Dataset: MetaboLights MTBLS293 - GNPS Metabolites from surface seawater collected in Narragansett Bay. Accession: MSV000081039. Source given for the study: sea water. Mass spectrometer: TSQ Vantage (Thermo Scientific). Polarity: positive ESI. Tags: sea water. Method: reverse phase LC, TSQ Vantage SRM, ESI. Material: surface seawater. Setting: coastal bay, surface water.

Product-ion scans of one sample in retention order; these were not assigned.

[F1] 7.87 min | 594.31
m/z	280.16	410.33	411.12	412.96	416.24	437.25	455.41	477.20	480.31	494.76	499.48	505.20	534.87	538.15	544.65	547.77	549.25	558.07	558.96	575.49	576.35	577.25	580.06
Intensity	28.7	60.1	14.6	24.4	58.9	48.9	37.2	23.5	35.3	60.7	52.6	34.5	10.3	48.2	42.9	100.0	81.8	33.7	21.8	34.4	38.3	6.2	26.9

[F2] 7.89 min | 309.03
m/z	150.00	158.06	168.95	174.98	177.02	193.05	219.18	249.42	250.79	262.92	267.21	267.95	270.99	272.11	273.08	281.31	285.86	288.07	290.13	291.11	299.03	299.92	301.24	303.58
Intensity	2.6	3.7	3.5	6.2	9.6	5.8	3.8	4.2	4.0	100.0	4.3	55.3	3.4	9.7	20.6	4.6	24.0	13.7	7.4	37.8	2.1	7.2	16.5	11.0

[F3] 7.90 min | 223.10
m/z	88.91	147.09	162.97	165.00	176.97	178.08	181.10	195.15	205.14	206.98
Intensity	2.8	8.8	2.0	6.3	100.0	12.4	3.9	3.5	10.3	3.7

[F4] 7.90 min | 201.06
m/z	68.01	74.06	80.97	83.06	83.98	85.03	94.94	114.03	119.07	123.04	126.05	129.02	141.05	149.15	151.01	153.03	154.84	156.15	159.02	159.98	165.06	169.07	170.97	173.17	182.95	184.20	192.27	201.05
Intensity	7.6	6.1	8.3	11.4	8.5	6.7	19.7	29.1	6.6	8.2	6.3	14.2	16.7	6.3	30.0	8.4	12.1	13.1	31.7	64.0	14.1	14.3	10.9	12.9	100.0	8.8	13.9	18.2

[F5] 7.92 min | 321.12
m/z	117.13	149.08	156.19	177.29	191.06	200.97	205.04	209.01	232.86	248.53	259.09	260.46	261.03	263.03	264.26	274.93	280.00	285.01	292.11	294.20	295.70	297.70	301.03	302.40	303.18	303.72	318.58	321.08
Intensity	3.4	7.3	20.6	5.2	4.9	9.5	5.5	9.6	3.3	3.9	7.4	8.9	100.0	7.2	9.5	32.6	6.1	71.1	4.7	4.0	15.1	6.8	3.9	7.4	61.6	4.8	5.9	4.5

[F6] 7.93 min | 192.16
m/z	71.76	110.03	118.98	132.20	133.17	136.00	147.06	149.02	149.79	150.89	159.92	162.11	164.08	168.00	168.97	171.37	173.09	174.11	174.90	182.42	192.15
Intensity	3.6	6.0	40.7	2.8	3.1	2.2	12.2	25.0	66.3	100.0	2.7	5.6	2.5	3.2	10.2	4.9	2.1	24.5	14.8	3.8	23.6

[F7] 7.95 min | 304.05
m/z	117.95	159.21	188.29	191.05	204.96	219.10	222.12	229.30	241.09	245.79	248.05	250.83	258.31	259.95	262.09	262.92	267.20	268.15	274.16	277.04	280.55	285.16	286.14	286.98	304.33
Intensity	5.3	4.5	3.0	7.2	100.0	8.1	3.1	10.9	8.0	2.3	10.6	6.7	6.8	4.9	4.4	37.7	2.5	6.2	6.4	2.8	2.0	23.8	17.6	21.2	6.5

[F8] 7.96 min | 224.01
m/z	79.24	88.93	93.04	102.89	117.10	130.08	146.83	153.17	160.86	161.89	165.00	167.18	168.21	174.29	177.07	178.08	179.20	181.13	182.12	182.87	188.00	195.19	200.84	205.16	206.11	207.37	208.31	224.18
Intensity	8.9	5.6	3.1	5.0	2.6	5.3	5.4	2.9	2.8	3.9	53.3	3.3	2.7	5.3	25.3	52.5	14.7	4.8	14.3	100.0	7.9	3.9	8.6	6.3	30.1	18.4	8.7	6.2

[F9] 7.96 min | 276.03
m/z	143.19	143.70	161.79	182.90	186.26	210.49	216.15	217.15	220.10	222.98	230.86	234.00	234.96	239.87	252.76	255.90	258.13	259.03	266.65	276.23
Intensity	3.9	2.2	2.1	3.0	3.5	4.2	4.9	3.5	4.7	3.8	5.7	13.4	100.0	16.6	7.2	3.7	20.8	9.9	8.6	6.2

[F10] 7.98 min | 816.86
m/z	372.50	456.24	497.59	711.45	794.90
Intensity	6.3	39.7	100.0	27.4	46.4

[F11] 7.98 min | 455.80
m/z	214.64	219.20	233.70	234.39	257.87	277.26	301.11	321.99	322.89	348.76	364.88	369.14	380.69	393.02	409.96	411.04	411.71	414.95	418.17	419.14	420.00	437.30	438.11	438.86	446.23
Intensity	5.6	6.5	4.6	7.6	5.8	14.6	7.7	20.9	5.0	23.6	7.2	4.1	5.2	29.8	8.0	15.6	7.5	9.5	19.6	16.3	21.1	41.1	59.8	5.5	100.0

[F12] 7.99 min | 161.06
m/z	90.98	106.90	119.84	120.92	121.83	138.01	139.04	139.92	153.72
Intensity	4.5	3.9	4.5	100.0	10.9	2.2	4.0	4.4	4.7

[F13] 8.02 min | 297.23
m/z	100.16	104.03	130.99	148.98	161.15	183.16	197.01	200.05	207.04	208.19	218.94	223.84	236.18	239.08	240.81	241.68	243.12	247.31	250.76	252.07	253.23	255.13	255.84	261.05	265.14	279.11	280.20	297.19
Intensity	16.5	2.4	8.8	100.0	3.4	7.2	6.1	7.3	2.6	8.4	3.9	3.6	6.1	5.3	7.5	5.6	4.0	4.0	5.4	4.5	4.0	3.8	23.7	8.8	6.0	73.7	7.1	4.6

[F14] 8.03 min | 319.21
m/z	142.89	171.08	179.23	183.03	203.11	209.21	235.04	243.10	255.25	272.91	278.14	282.93	301.19	319.19
Intensity	6.4	100.0	6.6	2.2	4.5	2.5	2.1	6.3	7.8	25.4	26.6	2.8	28.1	14.7

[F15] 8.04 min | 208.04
m/z	64.13	138.10	144.13	145.74	148.73	149.26	150.09	152.08	162.13	162.98	164.16	166.06	166.88	173.11	176.14	179.27	184.95	187.37	189.18	190.05	190.98	208.17
Intensity	2.3	9.6	2.1	3.1	7.4	6.0	6.3	3.3	7.3	6.2	4.1	13.5	100.0	2.8	6.0	6.2	30.3	5.7	15.2	26.1	87.4	8.5

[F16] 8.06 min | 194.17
m/z	57.91	99.97	117.09	118.03	134.83	138.13	149.06	149.82	151.95	152.89	159.14	165.93	170.76	175.95	177.04	194.02
Intensity	5.0	4.6	2.7	2.5	19.3	2.7	11.0	3.7	7.2	100.0	2.5	10.3	7.1	4.4	3.2	10.8

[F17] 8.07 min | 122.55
m/z	77.92	80.91	91.74	95.09	96.23	101.46	103.96	104.97	107.08	110.43	113.12
Intensity	17.2	14.9	24.2	34.4	23.7	19.1	17.7	58.4	16.4	100.0	16.3

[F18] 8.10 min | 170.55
m/z	71.89	88.92	110.03	111.03	125.83	128.06	129.01	129.98	151.98	153.02
Intensity	11.5	100.0	3.6	2.0	2.1	4.8	4.4	2.2	7.2	8.0

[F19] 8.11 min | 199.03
m/z	66.91	68.94	71.94	78.96	81.03	82.96	83.91	85.94	92.93	94.97	96.98	98.05	99.94	106.97	108.99	110.95	114.00	120.97	124.04	124.99	128.07	157.94	161.00	163.11	180.13	181.05	189.66	199.18
Intensity	11.0	41.5	15.5	23.5	39.4	70.9	14.3	13.3	45.9	41.4	71.2	9.1	22.8	42.2	10.8	39.7	22.8	44.0	8.6	20.4	27.1	97.0	9.5	18.2	17.1	30.8	100.0	96.8

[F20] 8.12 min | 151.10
m/z	88.88	107.03	109.87	122.96	129.43	129.95	130.50	132.99	138.10	138.84	139.41	151.04
Intensity	20.0	3.2	32.9	3.2	31.1	100.0	37.7	21.0	2.5	48.5	8.6	5.3

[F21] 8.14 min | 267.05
m/z	83.03	95.08	105.11	106.95	108.86	147.09	149.01	154.80	174.20	181.20	185.05	189.02	192.12	198.64	203.14	205.08	207.12	210.89	220.95	225.80	236.09	239.11	248.96	249.96	251.01	264.70	265.39	267.03
Intensity	4.0	4.2	4.8	6.6	12.2	10.7	12.7	8.9	3.1	6.3	12.6	6.1	5.1	11.9	6.7	13.5	6.8	4.2	81.7	29.4	4.4	100.0	91.5	3.7	6.7	8.1	7.7	3.8

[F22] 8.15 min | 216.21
m/z	90.83	108.04	129.29	130.03	146.12	147.04	156.75	170.12	170.98	174.12	174.89	176.25	180.04	181.02	188.18	192.72	194.99	195.73	198.04	199.07	207.20	216.14
Intensity	3.2	2.8	2.4	2.5	8.9	4.8	3.6	2.0	38.1	3.6	100.0	2.6	11.2	5.2	4.7	5.9	6.2	11.0	38.4	58.3	5.0	52.6

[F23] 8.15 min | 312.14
m/z	117.95	122.94	126.18	177.13	188.05	203.02	207.08	220.64	239.10	241.30	248.07	249.06	266.09	267.00	268.98	270.82	271.64	274.47	279.13	294.11	294.98	302.79	312.45
Intensity	2.6	3.5	4.8	3.6	3.4	2.3	3.2	2.6	52.0	5.0	19.1	8.1	94.3	100.0	5.1	5.0	2.6	3.3	2.8	23.8	13.0	7.1	2.8

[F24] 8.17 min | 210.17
m/z	70.89	126.32	128.12	132.86	147.09	154.02	164.15	165.09	166.03	168.04	169.05	173.84	174.99	182.10	183.06	186.92	189.66	191.42	192.04	193.02	194.17	195.31	198.39	201.32	210.19
Intensity	3.4	2.5	3.5	3.0	2.7	10.7	2.2	5.0	3.2	8.0	24.1	9.9	2.4	2.6	5.8	2.1	7.1	4.8	14.7	100.0	8.8	2.9	5.2	15.6	9.1

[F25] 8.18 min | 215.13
m/z	81.05	83.11	95.00	96.95	107.23	108.95	111.12	116.99	124.41	139.08	140.95	144.12	156.28	159.13	160.79	165.22	168.98	172.98	173.88	175.03	179.01	183.02	187.20	196.30	197.02	198.09	206.00	215.16
Intensity	1.9	2.3	4.8	3.6	2.0	4.0	1.7	2.2	1.1	1.0	4.4	1.0	1.1	4.5	1.1	2.2	2.0	3.5	15.9	0.9	0.9	4.5	2.0	2.7	19.0	2.9	4.3	100.0

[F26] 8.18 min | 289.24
m/z	91.12	107.00	127.07	134.20	137.70	139.04	144.73	183.08	188.74	189.28	194.84	199.89	209.99	216.53	219.20	220.65	228.95	234.11	235.06	243.05	244.11	247.33	247.94	265.93	271.00	272.04	283.64	289.29
Intensity	5.4	6.5	7.3	6.1	8.8	6.2	19.1	5.8	10.2	16.4	14.8	4.6	8.8	14.0	4.4	15.1	4.9	18.6	13.2	77.8	6.6	46.4	69.1	40.4	100.0	5.0	20.1	35.7

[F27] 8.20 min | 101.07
m/z	58.91	59.85	72.95	82.92	83.79	88.92
Intensity	29.7	100.0	18.7	19.4	2.3	7.4

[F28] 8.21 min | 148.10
m/z	72.05	72.96	87.92	104.92	106.20	111.76	120.18	120.95	124.94	127.41	135.88	137.01	138.59	148.02
Intensity	8.6	44.3	3.6	3.1	10.9	18.4	73.6	13.4	44.8	100.0	64.2	38.3	72.8	94.0

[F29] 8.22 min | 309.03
m/z	159.26	179.23	189.14	190.79	202.75	207.00	210.00	213.92	219.29	221.15	222.12	227.41	233.15	248.24	248.91	249.81	251.10	254.98	263.00	265.05	267.92	270.73	272.70	280.48	290.11	291.20	292.06	309.20
Intensity	4.2	5.7	4.9	3.1	2.8	3.8	5.0	2.8	2.8	7.6	7.9	6.6	3.3	3.2	5.1	5.4	4.8	9.9	100.0	9.4	85.3	7.7	13.2	12.6	10.2	47.1	6.8	2.7

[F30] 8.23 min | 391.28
m/z	118.82	149.04	150.00	151.07	167.05	168.02	169.13	214.70	251.00	260.54	261.92	263.12	264.13	277.20	279.96	280.96	300.53	303.60	306.92	308.79	322.04	333.18	350.94	354.94	355.56	356.95	375.08	376.02
Intensity	6.7	100.0	49.7	22.9	10.2	22.9	7.8	4.9	6.9	6.1	7.1	16.0	3.7	4.8	17.0	66.0	3.8	39.5	23.6	3.4	6.8	10.7	18.7	7.9	10.8	4.9	17.5	18.9

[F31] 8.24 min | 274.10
m/z	112.87	123.05	149.12	161.12	168.17	168.95	178.20	185.05	195.09	196.03	202.81	206.86	212.29	216.13	225.28	228.06	228.92	229.56	231.93	232.84	238.82	242.29	256.07	256.99	264.92
Intensity	4.2	3.1	3.5	2.2	5.0	6.7	6.7	42.2	7.6	100.0	14.3	3.9	4.8	4.4	4.2	43.8	41.8	10.1	25.8	50.9	7.5	6.8	9.5	35.4	20.6

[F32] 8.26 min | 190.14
m/z	77.84	105.12	111.08	139.06	143.90	144.83	146.18	146.92	147.93	148.89	152.68	153.78	155.20	158.07	160.73	166.81	169.02	169.55	172.11	172.97	178.11	181.00	189.85
Intensity	3.5	2.3	3.5	3.7	6.0	8.7	2.2	2.6	11.5	100.0	11.3	5.0	2.7	9.0	10.2	8.5	20.4	5.6	42.3	38.3	22.8	36.2	33.2

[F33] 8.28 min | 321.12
m/z	113.04	149.07	156.17	176.20	181.13	190.98	201.29	205.06	221.13	230.88	231.92	235.28	237.31	261.01	263.21	266.17	275.02	275.62	277.28	278.89	279.77	280.38	284.97	289.27	300.92	302.92	306.67	312.62
Intensity	4.0	3.1	39.7	2.8	2.0	3.4	2.7	2.1	2.6	2.5	6.7	3.3	8.1	100.0	7.4	4.3	63.6	3.1	2.3	4.2	6.0	12.6	45.2	10.7	5.0	15.6	7.8	4.4

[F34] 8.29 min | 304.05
m/z	133.31	167.06	185.04	195.28	202.93	204.96	215.20	231.03	232.12	233.45	236.19	244.95	251.21	258.17	262.05	263.00	268.11	272.08	276.12	279.78	280.64	285.20	286.03	286.87	288.17	304.20
Intensity	3.5	9.8	10.9	4.3	10.4	16.9	8.2	42.2	10.3	7.2	4.4	19.5	19.0	17.0	2.5	100.0	11.7	6.6	5.1	7.5	32.5	12.4	50.3	42.5	2.0	3.6

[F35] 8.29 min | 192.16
m/z	110.15	118.90	138.98	145.94	146.98	148.95	149.85	150.94	161.05	164.07	168.94	171.20	174.04	174.85	180.73	192.08
Intensity	2.4	26.1	2.6	6.0	5.3	7.5	53.4	100.0	2.3	4.5	9.1	4.5	33.1	4.2	2.1	20.9

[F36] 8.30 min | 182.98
m/z	141.87	153.02	161.90	165.12	174.12
Intensity	100.0	13.5	7.4	13.7	9.7

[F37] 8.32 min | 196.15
m/z	69.84	83.08	95.02	102.01	109.85	118.93	133.14	135.14	137.00	139.20	149.20	150.02	150.96	153.13	153.89	154.86	160.96	168.10	175.08	175.58	178.09	179.08	180.01	183.97	184.61	186.71	187.60	196.05
Intensity	6.3	3.9	5.1	3.7	5.2	14.1	6.5	4.4	7.6	8.8	5.1	7.9	7.3	5.1	23.9	100.0	29.6	5.2	6.5	4.4	32.2	42.3	4.0	6.6	7.5	9.5	10.0	31.3

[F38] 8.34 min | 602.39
m/z	203.30	286.92	301.29	386.98	407.37	428.24	432.59	456.58	457.90	491.79	497.42	516.78	518.35	528.40	539.25	543.11	558.33	568.83	583.90	584.54	585.15	593.46	596.73
Intensity	9.9	4.2	10.9	34.9	30.4	20.6	28.4	4.9	28.1	27.5	4.0	100.0	32.1	93.1	28.8	14.3	39.5	39.1	42.1	62.6	53.9	64.6	48.3

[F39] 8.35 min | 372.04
m/z	111.04	129.01	147.02	165.81	229.36	240.14	240.97	258.44	259.02	283.33	286.06	289.03	290.40	301.31	305.09	313.86	327.30	327.95	329.99	330.89	335.03	335.76	337.16	349.47	353.75	354.36	355.11	362.57
Intensity	14.0	64.9	72.5	8.7	5.8	42.1	70.4	5.4	100.0	10.4	7.2	6.5	8.0	6.7	11.7	26.1	23.4	4.6	4.7	11.9	22.5	24.8	9.7	16.6	5.0	24.2	15.1	20.5

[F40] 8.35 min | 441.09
m/z	212.20	227.12	252.19	263.05	269.21	276.36	282.81	286.95	298.33	301.29	302.42	304.95	313.04	315.00	325.25	341.18	366.15	368.27	376.97	393.22	394.75	395.28	422.31	423.00	424.27	432.24	434.19
Intensity	3.7	13.8	46.7	4.8	20.8	6.1	44.3	11.5	2.3	8.8	9.1	29.9	13.6	18.9	3.2	21.3	31.3	34.2	12.1	21.3	100.0	16.2	6.0	84.0	25.5	20.8	6.0

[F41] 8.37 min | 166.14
m/z	72.00	80.82	98.11	103.90	106.95	109.87	114.16	119.98	120.55	121.97	122.80	123.36	124.01	124.99	125.97	134.09	138.00	142.94	144.98	148.17	149.09	150.92	156.83	165.92
Intensity	3.9	3.4	2.2	7.2	10.0	2.1	3.9	100.0	9.9	11.4	6.9	6.4	37.3	44.2	7.4	4.3	3.5	3.0	9.2	25.5	95.6	3.9	8.5	65.3

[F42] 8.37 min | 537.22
m/z	212.09	282.20	294.24	311.20	394.87	399.12	411.09	415.03	422.64	425.21	450.50	462.89	492.43	503.65	508.65	514.71	518.64	519.44	520.17	528.05	528.87
Intensity	52.5	25.3	21.8	24.5	10.0	23.3	29.9	15.3	12.1	12.4	3.0	68.8	64.1	35.2	53.7	22.0	52.5	56.7	3.4	100.0	52.0

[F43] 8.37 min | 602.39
m/z	315.34	316.22	326.25	359.06	373.19	394.49	472.25	484.33	485.09	488.01	496.49	517.64	537.26	551.06	555.21	566.76	567.87	594.02	594.78
Intensity	34.4	12.4	7.7	29.2	14.0	51.1	5.0	18.5	54.8	39.5	57.1	58.5	81.0	63.1	10.4	36.1	64.0	100.0	16.0

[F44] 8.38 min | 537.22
m/z	187.29	189.08	213.13	222.72	246.29	260.83	266.07	275.86	281.09	312.00	313.00	367.36	389.96	402.67	407.07	417.71	430.89	447.95	450.04	465.23	474.61	476.20	477.98	481.03	491.86	497.06	520.26	531.28
Intensity	6.0	23.4	87.8	12.1	23.4	16.0	28.2	13.2	32.1	4.1	35.5	17.9	8.6	50.8	40.6	49.7	25.3	9.7	5.6	27.7	11.8	6.7	47.3	27.2	60.3	30.7	100.0	10.2

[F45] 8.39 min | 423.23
m/z	212.04	240.23	264.09	284.85	287.03	343.36	348.32	366.64	377.04	381.72	403.94	404.69	405.20	408.30
Intensity	100.0	2.1	3.7	2.7	2.6	2.0	4.5	5.6	6.8	7.4	4.3	10.1	14.4	4.8

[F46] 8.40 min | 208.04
m/z	77.12	96.02	119.95	124.11	126.01	140.00	148.12	149.02	151.82	153.09	162.19	165.13	166.31	166.94	172.95	178.95	185.02	187.39	190.02	191.11	192.34	199.01	208.02
Intensity	2.6	5.0	3.2	4.1	3.8	7.6	3.1	14.3	2.5	2.7	17.1	6.2	9.5	100.0	2.2	3.5	27.1	13.2	19.5	3.0	2.3	27.1	7.3

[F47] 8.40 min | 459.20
m/z	212.12	260.24	277.01	280.70	361.39	367.43	393.07	415.60	421.59	422.12	422.70	440.86	450.47
Intensity	100.0	3.2	7.9	2.7	2.1	2.1	2.2	5.0	6.1	16.0	78.1	5.0	3.2

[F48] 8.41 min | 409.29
m/z	201.12	211.17	212.08	215.01	229.22	236.79	244.17	312.25	315.25	320.20	324.02	332.18	342.57	352.58	355.18	362.96	367.09	367.75	381.75	389.08	391.09	391.89	399.88	400.61
Intensity	5.3	3.2	47.4	25.7	18.9	4.1	2.3	8.6	20.8	5.7	19.2	17.1	13.0	16.1	17.7	47.8	23.6	14.6	14.2	3.6	100.0	18.1	37.5	6.0

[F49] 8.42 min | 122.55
m/z	73.98	76.86	77.88	78.95	81.03	82.00	87.15	90.00	93.92	95.04	101.51	104.91	105.58	110.97	113.42
Intensity	49.8	11.0	9.9	27.9	23.9	4.4	36.5	30.7	100.0	67.4	59.7	33.5	2.9	12.1	23.2

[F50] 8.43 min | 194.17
m/z	57.84	58.86	99.95	116.93	117.92	134.99	137.92	148.99	151.87	152.82	159.12	166.11	170.86	176.16	176.98	194.01
Intensity	7.7	2.9	5.0	5.2	6.1	22.7	5.8	3.6	8.4	100.0	2.8	4.4	6.0	10.7	6.7	15.8

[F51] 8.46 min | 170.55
m/z	71.85	88.99	128.00	128.80	129.92	149.26	149.83	151.92	153.12
Intensity	16.6	100.0	6.5	3.3	4.6	2.8	5.1	5.3	5.0
